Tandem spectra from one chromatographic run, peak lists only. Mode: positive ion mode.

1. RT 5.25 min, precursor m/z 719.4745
S [>30%]:
184.0717 441.2945 604.5340 719.4638
M [10-30%]:
219.1721 282.2808 578.5316 616.3854 702.5025 702.5535
W [<10%]:
301.1475 578.5057 621.4610 702.4480

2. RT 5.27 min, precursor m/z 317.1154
S [>30%]:
317.1151
M [10-30%]:
256.9620
W [<10%]:
59.0601 88.1145 98.9753 128.9546 211.0130 257.2515 282.2501 300.1455

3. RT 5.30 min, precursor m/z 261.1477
S [>30%]:
98.9773 99.9770 140.0028 160.0029 201.0280
M [10-30%]:
159.0361 200.0582 201.0656 245.1340
W [<10%]:
141.0064 160.0357 219.0859 220.0909 226.1435

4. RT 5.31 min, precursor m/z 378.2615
S [>30%]:
100.1126 378.2608
M [10-30%]:
83.0874 149.0309 255.9778
W [<10%]:
55.0566 59.0623 107.0844 205.0871 256.9695 279.0913 297.0191 343.2921 361.3128

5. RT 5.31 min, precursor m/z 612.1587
S [>30%]:
281.0491 297.0855 355.0694 612.1608
M [10-30%]:
207.0320 223.0632 299.0530 595.1284
W [<10%]:
265.0208 266.9944 371.1042 373.0674 373.0869 595.1651

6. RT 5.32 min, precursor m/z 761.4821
S [>30%]:
184.0727 576.5076
M [10-30%]:
219.1741
W [<10%]:
185.0773 575.4949 575.5181 620.4773 632.3206 688.3992 744.4695

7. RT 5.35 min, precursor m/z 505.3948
S [>30%]:
59.0620
M [10-30%]:
149.0254 403.3493
W [<10%]:
392.2849

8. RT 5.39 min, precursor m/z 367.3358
S [>30%]:
88.1132 89.1163
M [10-30%]:
367.3330
W [<10%]:
161.1287 322.3107

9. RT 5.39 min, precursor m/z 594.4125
S [>30%]:
119.0884 177.0910 425.3920 443.3186 577.3718 577.4022
M [10-30%]:
184.0726 249.2209 291.2298 309.2362 309.2546 351.3015 427.2191 427.3198

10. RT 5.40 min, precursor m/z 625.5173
S [>30%]:
625.5114
W [<10%]:
59.0631 119.0826 133.1017 145.1055 171.1330 337.2675 339.2895 339.3040 413.2622 623.5460

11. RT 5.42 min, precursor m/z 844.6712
S [>30%]:
844.6710
M [10-30%]:
659.5972
W [<10%]:
59.0643 184.0724 724.5349 724.5653 740.5281 786.5358 786.5939 786.6215 804.7093 826.5317 826.6463 826.6848

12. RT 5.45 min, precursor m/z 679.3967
S [>30%]:
184.0731
M [10-30%]:
59.0630 185.0768

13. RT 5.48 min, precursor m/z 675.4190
S [>30%]:
675.4197
M [10-30%]:
184.0732
W [<10%]:
265.2723 397.3006 495.4960 534.4451 577.5131 577.5388 657.5412

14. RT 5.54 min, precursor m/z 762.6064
S [>30%]:
184.0735 577.5091 704.5169
M [10-30%]:
621.4838
W [<10%]:
185.0751 308.2969 309.3112 498.3536 575.5146 576.5099 621.5094 745.4894 745.5259 745.5626

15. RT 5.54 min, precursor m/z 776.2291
S [>30%]:
371.0985 776.2310
M [10-30%]:
281.0515 341.0148 355.0688 429.0925 445.1172 741.1929
W [<10%]:
223.0619 267.0031 297.0849 503.1008 503.1231 717.4353

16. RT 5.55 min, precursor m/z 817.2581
S [>30%]:
817.2577
M [10-30%]:
219.1712 470.2371 674.5176 800.5076 800.5389 806.5218
W [<10%]:
59.0629 179.1064 184.0710 233.1927 576.2564 688.3943 806.4823

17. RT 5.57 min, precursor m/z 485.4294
S [>30%]:
485.4286
M [10-30%]:
59.0636
W [<10%]:
265.2687 383.1131

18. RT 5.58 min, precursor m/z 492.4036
S [>30%]:
102.1280 492.3971
M [10-30%]:
447.3499
W [<10%]:
101.1149 149.0203 165.0851 391.2888

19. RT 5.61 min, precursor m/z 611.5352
S [>30%]:
551.3270 611.5362
M [10-30%]:
383.1423 439.2130 495.2626
W [<10%]:
59.0620 69.0712 269.2267 356.0718 439.1955

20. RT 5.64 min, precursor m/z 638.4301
S [>30%]:
621.3066 638.4285
M [10-30%]:
88.1126 509.1829 565.2515
W [<10%]:
279.1120 335.1774 453.1241

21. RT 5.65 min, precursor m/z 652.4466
S [>30%]:
652.4473
M [10-30%]:
102.1286 495.2533 617.4941
W [<10%]:
101.1094 301.1403 337.2803 374.3149 379.2463 439.1977 551.3064 551.3203 551.3433 635.3536

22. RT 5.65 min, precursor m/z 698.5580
S [>30%]:
262.2529 518.4890 680.5403 698.5501
M [10-30%]:
500.4803
W [<10%]:
280.2620 536.5089

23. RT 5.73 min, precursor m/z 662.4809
S [>30%]:
645.4485 662.4805
M [10-30%]:
119.0858
W [<10%]:
133.0646 511.3841 521.4585 627.4381

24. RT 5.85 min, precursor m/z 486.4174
S [>30%]:
469.3891 486.4199
M [10-30%]:
199.0948 253.2872 319.2944 353.3040
W [<10%]:
57.0724 71.0866 156.1341 169.1999 197.2302 317.2855 335.2921 353.3479

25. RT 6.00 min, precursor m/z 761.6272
S [>30%]:
184.0735 703.5743
W [<10%]:
576.5026 620.5303

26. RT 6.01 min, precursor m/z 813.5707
S [>30%]:
628.5367
M [10-30%]:
341.3055 627.5343
W [<10%]:
342.3089

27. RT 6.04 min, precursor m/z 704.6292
S [>30%]:
184.0726 185.0753
M [10-30%]:
686.5663
W [<10%]:
86.0976 124.9998 702.3323

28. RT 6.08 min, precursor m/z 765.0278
S [>30%]:
623.5013 624.5064
M [10-30%]:
337.2737 706.5353
W [<10%]:
184.0731 603.5300 707.5412 765.0278

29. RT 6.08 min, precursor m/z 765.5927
S [>30%]:
624.5055 707.5410
M [10-30%]:
623.5020
W [<10%]:
184.0735 337.2742 338.2773 706.5390

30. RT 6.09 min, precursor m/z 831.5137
S [>30%]:
184.0737
W [<10%]:
185.0778 603.5374 627.5313 651.5411 744.5616 828.9114

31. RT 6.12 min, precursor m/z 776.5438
S [>30%]:
591.5338 776.5499
M [10-30%]:
635.5000
W [<10%]:
184.0738

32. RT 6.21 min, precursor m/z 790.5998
S [>30%]:
605.5446 732.5529
M [10-30%]:
184.0733 649.5173
W [<10%]:
603.5337 604.5375

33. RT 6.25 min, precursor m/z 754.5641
S [>30%]:
571.4688 695.4614
M [10-30%]:
146.9814 549.4857
W [<10%]:
613.5082 752.1279

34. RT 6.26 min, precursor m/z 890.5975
S [>30%]:
705.5785 890.5899
M [10-30%]:
613.5531 792.6573 832.5834
W [<10%]:
790.6514 807.5693 810.6694 830.5209 873.5831

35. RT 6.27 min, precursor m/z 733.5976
S [>30%]:
184.0732 185.0755
M [10-30%]:
731.2200
W [<10%]:
125.0002

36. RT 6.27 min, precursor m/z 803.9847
S [>30%]:
184.0721 618.5736 619.5554 782.5542 783.5751
M [10-30%]:
413.2689 604.5566 605.6199 618.5233 621.4816 623.5985 688.6251 688.6524 745.4637

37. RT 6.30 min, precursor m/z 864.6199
S [>30%]:
806.5674
M [10-30%]:
679.5632 864.6140
W [<10%]:
184.0736

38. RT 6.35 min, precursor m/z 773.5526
S [>30%]:
339.2886 340.2920 385.2733 386.2761 388.2613 389.2647 632.5084
W [<10%]:
184.0729 336.2895 337.2879 384.2596 509.2910 588.5434 755.5219

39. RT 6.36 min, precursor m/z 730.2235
S [>30%]:
184.0729 308.2942
M [10-30%]:
185.0760 604.5297 712.5618
W [<10%]:
264.2660 310.3084 339.2836 532.5008 547.5151 603.5359 604.5457 711.6088 712.6038

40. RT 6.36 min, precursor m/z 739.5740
S [>30%]:
739.5660
M [10-30%]:
556.5070 680.4973
W [<10%]:
576.4870 598.4959 599.5009 624.5076

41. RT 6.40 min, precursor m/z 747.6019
S [>30%]:
604.5367 747.5926
M [10-30%]:
184.0737
W [<10%]:
308.2934 339.2882 340.2897 603.5314 730.5470

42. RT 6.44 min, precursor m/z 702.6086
S [>30%]:
522.5231 540.5336
W [<10%]:
256.2632 284.2936

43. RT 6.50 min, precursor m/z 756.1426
S [>30%]:
184.0729 576.5362 738.5857
M [10-30%]:
546.5167 560.5507 572.4634 594.5406 615.5250 696.4642 731.6075
W [<10%]:
262.2530 558.5198 558.5425 630.5885

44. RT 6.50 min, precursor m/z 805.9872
S [>30%]:
184.0723 606.5561 747.5700
W [<10%]:
605.5434 607.5543 622.4803 690.6334 746.4731 747.4916 785.5825 803.9864

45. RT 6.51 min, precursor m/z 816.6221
S [>30%]:
631.5635 675.5328 758.5666
M [10-30%]:
184.0729

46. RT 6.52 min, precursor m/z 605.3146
S [>30%]:
575.3041 605.3138
W [<10%]:
117.0090 347.1816

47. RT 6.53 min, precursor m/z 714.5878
S [>30%]:
534.5200 696.5716 714.5820
M [10-30%]:
264.2670 516.5121
W [<10%]:
250.2517 552.5313 599.4936

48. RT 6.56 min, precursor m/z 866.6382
S [>30%]:
681.5779 808.5819
W [<10%]:
184.0731 725.5511

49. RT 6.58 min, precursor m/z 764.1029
S [>30%]:
184.0730 623.4996
M [10-30%]:
579.5334 601.5167 706.5395 728.5887 729.5905 746.6135
W [<10%]:
566.5468 578.5098 721.4894 746.5732 747.5800 747.6238

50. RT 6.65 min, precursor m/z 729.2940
S [>30%]:
549.5405 711.5920
M [10-30%]:
264.2685 265.2729 548.5277 548.5522 710.5954
W [<10%]:
184.0742 282.2849 391.2895 531.5187 566.5609 567.5378 567.5628

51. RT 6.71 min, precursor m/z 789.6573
S [>30%]:
604.5358 731.6047
M [10-30%]:
184.0728
W [<10%]:
603.5358 605.5491 754.6074 772.6129

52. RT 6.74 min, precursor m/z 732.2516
S [>30%]:
184.0737
W [<10%]:
185.0763 591.5250 714.5992

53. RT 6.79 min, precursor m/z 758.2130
S [>30%]:
184.0739
W [<10%]:
125.0010 185.0767 756.1832

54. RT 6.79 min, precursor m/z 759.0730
S [>30%]:
184.0730
M [10-30%]:
185.0769 756.5547
W [<10%]:
480.3086 599.4929 734.5752 735.5672 740.6063 757.5550

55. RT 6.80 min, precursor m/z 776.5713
S [>30%]:
389.3060 635.5410
M [10-30%]:
387.2871 388.2624
W [<10%]:
385.2758 386.2776 390.2749 391.2809 512.3189 591.5597

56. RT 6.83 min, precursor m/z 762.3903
S [>30%]:
184.0735 185.0764
M [10-30%]:
186.0781
W [<10%]:
125.0004 760.1599

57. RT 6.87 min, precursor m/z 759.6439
S [>30%]:
184.0731
M [10-30%]:
185.0768 741.6043
W [<10%]:
561.5383 579.5532 605.5521

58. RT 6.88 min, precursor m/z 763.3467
S [>30%]:
184.0738 185.0768
M [10-30%]:
186.0781
W [<10%]:
124.9995 187.0806 761.1583

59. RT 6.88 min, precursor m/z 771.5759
S [>30%]:
184.0735 630.5409 753.6037 760.5814
M [10-30%]:
573.5426 591.5542 628.5337 629.5403 723.4919
W [<10%]:
185.0769 262.2522 590.5494 599.4979 761.5853

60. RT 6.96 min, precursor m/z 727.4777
S [>30%]:
339.2897 340.2929 388.2612 389.2650 586.5266
M [10-30%]:
337.2742 338.2773 390.2767 391.2803 463.3005 709.5339
W [<10%]:
462.2965 585.5237 725.2291

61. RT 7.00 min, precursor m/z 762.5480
S [>30%]:
184.0732 185.0759
M [10-30%]:
186.0776
W [<10%]:
124.9995 378.2776 385.2724 760.1564

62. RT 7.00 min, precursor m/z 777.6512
S [>30%]:
184.0726 387.2873 388.2897 390.2793 391.2809 636.5410
M [10-30%]:
361.2751 362.2784 389.3023 413.3027 414.3089 416.2875 417.2897 592.5628

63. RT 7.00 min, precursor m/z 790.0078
S [>30%]:
184.0724 185.0763 605.5460 772.6302
M [10-30%]:
186.0769 592.5686 610.5799
W [<10%]:
603.5397 604.5322 786.6066

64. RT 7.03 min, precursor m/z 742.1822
S [>30%]:
601.5209 724.6041
M [10-30%]:
278.2818 562.5555 627.5193 627.5472 724.6305
W [<10%]:
184.0816 264.2646 341.2943 544.5347 580.5715 725.4894 725.5312

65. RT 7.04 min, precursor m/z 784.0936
S [>30%]:
184.0730
M [10-30%]:
600.5057 604.5635 724.4990 766.6036 766.6304
W [<10%]:
124.9997 185.0742 262.2640 574.5550 578.5060 586.5520 600.5237 765.6375

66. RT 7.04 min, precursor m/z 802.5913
S [>30%]:
387.2876 388.2615 413.3015 415.3155 603.5319 661.5499 744.5579
M [10-30%]:
184.0730 389.3061 390.2756 414.2769 416.2965 767.6231
W [<10%]:
640.6149

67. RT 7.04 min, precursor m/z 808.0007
S [>30%]:
627.5905 789.6362
M [10-30%]:
184.0743 262.2505 609.5836
W [<10%]:
263.2575 625.5146 626.5766 626.6045 645.5884 749.5020 749.6053 787.5938 790.6492

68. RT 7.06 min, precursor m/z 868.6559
S [>30%]:
683.5949 810.5998
W [<10%]:
184.0724

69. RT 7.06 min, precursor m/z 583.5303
S [>30%]:
548.4743
M [10-30%]:
285.2429 286.2463 337.2751 338.2762
W [<10%]:
311.2579 312.2616 547.4742 566.4822

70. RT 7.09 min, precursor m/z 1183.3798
S [>30%]:
1120.3552 1183.3813
M [10-30%]:
1120.6969
W [<10%]:
289.1507 614.3294 887.5782 937.1129 993.6465 1050.1873 1087.3368 1123.7264 1139.3596 1173.2596 1177.7074

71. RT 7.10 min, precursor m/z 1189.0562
S [>30%]:
1120.3562 1183.3827 1183.7168
M [10-30%]:
1120.6896 1189.0592
W [<10%]:
289.1520 937.1131 993.6542 1050.1870 1087.3340 1123.7264 1173.2607 1177.7075 1184.0585

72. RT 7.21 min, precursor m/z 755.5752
S [>30%]:
264.2685 575.5589 593.5707
M [10-30%]:
265.2715 563.5564 574.5543 577.5732
W [<10%]:
252.2678 253.2715 576.5739 592.5605 614.5536

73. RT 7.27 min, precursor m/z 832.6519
S [>30%]:
774.5991 814.6535 832.6556
M [10-30%]:
184.0719 647.5975 652.6012
W [<10%]:
264.2683 634.5905

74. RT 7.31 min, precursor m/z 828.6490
S [>30%]:
770.6022
M [10-30%]:
184.0739 666.6309
W [<10%]:
647.6161 648.6226 665.6215 768.5106

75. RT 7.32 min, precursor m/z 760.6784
S [>30%]:
184.0732
M [10-30%]:
185.0761 742.6264
W [<10%]:
124.9999 758.1997

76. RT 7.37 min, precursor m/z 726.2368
S [>30%]:
339.2896 388.2574 585.5220
M [10-30%]:
337.2744 388.2807 390.2671
W [<10%]:
290.2769 292.2943 462.2827 462.3062 708.5469 724.2418

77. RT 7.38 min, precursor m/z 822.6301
S [>30%]:
681.5793 822.6251
M [10-30%]:
764.6007
W [<10%]:
184.0741 763.6055

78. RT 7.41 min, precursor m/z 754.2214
S [>30%]:
339.2879 365.3078 416.2906 613.5498
M [10-30%]:
361.2743 362.2767 390.2760 392.2937 393.2953 612.5398
W [<10%]:
363.2790 394.2987 462.3012 736.5653

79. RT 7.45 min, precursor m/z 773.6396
S [>30%]:
184.0736 632.5648
M [10-30%]:
185.0767 755.6209
W [<10%]:
593.5604 631.5609 738.6302 771.1620

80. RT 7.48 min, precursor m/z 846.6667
S [>30%]:
661.6110 788.6148
M [10-30%]:
184.0731

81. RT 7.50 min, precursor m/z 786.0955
S [>30%]:
184.0734 768.6349
M [10-30%]:
588.5735 606.5823 767.6458
W [<10%]:
264.2685 605.5974

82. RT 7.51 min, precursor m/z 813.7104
S [>30%]:
184.0738 795.6570
M [10-30%]:
185.0770 633.5994
W [<10%]:
186.0780 615.5851 811.0775

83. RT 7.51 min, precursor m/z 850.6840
S [>30%]:
670.6118 832.6655
M [10-30%]:
652.6003 792.6299
W [<10%]:
264.2695 577.5235 640.6036 654.6290 665.6141 688.6127

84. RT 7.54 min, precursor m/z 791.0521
S [>30%]:
184.0732 185.0764 264.2680 610.5890
M [10-30%]:
186.0775 262.2529 628.5997
W [<10%]:
124.9997 252.2674 282.2785 598.5895 605.5504 612.6064 788.1131

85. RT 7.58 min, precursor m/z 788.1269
S [>30%]:
184.0731
W [<10%]:
124.9999 786.1008

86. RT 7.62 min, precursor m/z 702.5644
S [>30%]:
339.2894 364.2597 561.5234
M [10-30%]:
313.2742 390.2792
W [<10%]:
266.2839 279.2675 311.2594 392.2966 462.3003 684.5266 684.5479

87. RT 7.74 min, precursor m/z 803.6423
S [>30%]:
785.6603 803.6452
M [10-30%]:
605.5942 623.6064
W [<10%]:
184.0729 264.2692 265.2712 603.5947 604.5960 606.5516 621.6021 622.6023 641.6219 783.6525

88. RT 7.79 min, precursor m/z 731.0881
S [>30%]:
339.2890 392.2923
M [10-30%]:
340.2933 393.2965 589.5545 590.5587
W [<10%]:
294.3152 307.2995 462.2983 712.5641

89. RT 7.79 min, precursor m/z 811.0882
S [>30%]:
264.2681 630.6152 792.6685
M [10-30%]:
612.6037 648.6271
W [<10%]:
282.2800 631.6205 793.6752

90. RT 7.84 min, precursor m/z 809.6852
S [>30%]:
626.5826 629.6014 750.5750
M [10-30%]:
264.2675 265.2723 628.5983 631.6236 647.6147 791.6570
W [<10%]:
262.2510 263.2578 617.6052 792.6730

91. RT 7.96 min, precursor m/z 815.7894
S [>30%]:
184.0729 185.0760 797.6683
M [10-30%]:
186.0774 617.6039 635.6133
W [<10%]:
125.0002 264.2686 813.0840

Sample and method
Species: Mus musculus
Time: 24 weeks of age
Treatment: high-fat diet plus streptozotocin
Strain: C57BL/6
Material: sciatic nerve
Title: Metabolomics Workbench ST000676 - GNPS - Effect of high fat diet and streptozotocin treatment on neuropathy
